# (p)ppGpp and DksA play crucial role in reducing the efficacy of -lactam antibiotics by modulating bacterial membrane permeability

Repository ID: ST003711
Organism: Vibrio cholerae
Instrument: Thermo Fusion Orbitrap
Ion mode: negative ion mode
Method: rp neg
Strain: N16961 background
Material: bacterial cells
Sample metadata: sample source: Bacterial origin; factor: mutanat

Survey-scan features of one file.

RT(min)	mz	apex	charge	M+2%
10.37	297.2010	1.5e4	-	-
10.37	265.0111	6.7e3	-	-
10.37	272.9805	5.5e3	-	-
10.39	299.2591	2.3e4	-	-
10.39	355.1117	1.4e4	-	-
10.39	321.1531	1.1e4	-	-
10.42	382.1308	2.0e4	-	-
10.42	501.1156	1.0e4	-	-
10.42	371.2441	9.6e3	-	-
10.42	142.9924	5.5e3	-	-
10.45	597.0177	9.0e3	-	-
10.45	545.0043	5.4e3	-	-
10.48	248.9606	3.5e4	-	-
10.48	676.4928	2.8e4	-	-
10.48	251.0926	1.3e4	-	-
10.48	218.9886	1.0e4	-	-
10.48	420.9920	8.0e3	-	-
10.48	114.9897	7.6e3	-	-
10.48	481.0294	6.9e3	-	-
10.48	232.9320	6.8e3	-	-
10.48	479.0137	6.7e3	-	-
10.48	426.9823	5.9e3	-	-
10.48	396.9912	5.9e3	-	-
10.48	699.0079	5.8e3	-	-
10.48	148.9186	5.8e3	-	-
10.48	499.0201	5.7e3	-	-
10.48	701.0038	5.7e3	-	-
10.48	233.0044	5.4e3	-	-
10.48	733.0292	5.3e3	-	-
10.48	377.0043	4.9e3	-	-
10.51	492.2346	3.3e4	-	-
10.51	267.1967	3.0e4	-	-
10.51	426.2533	1.9e4	-	-
10.51	377.2730	1.6e4	-	-
10.51	139.0763	1.1e4	-	-
10.51	287.0325	7.2e3	-	-
10.51	444.9917	6.4e3	-	-
10.51	290.9878	5.6e3	-	-
10.54	313.2384	3.1e4	-	-
10.54	901.5335	2.0e4	-	-
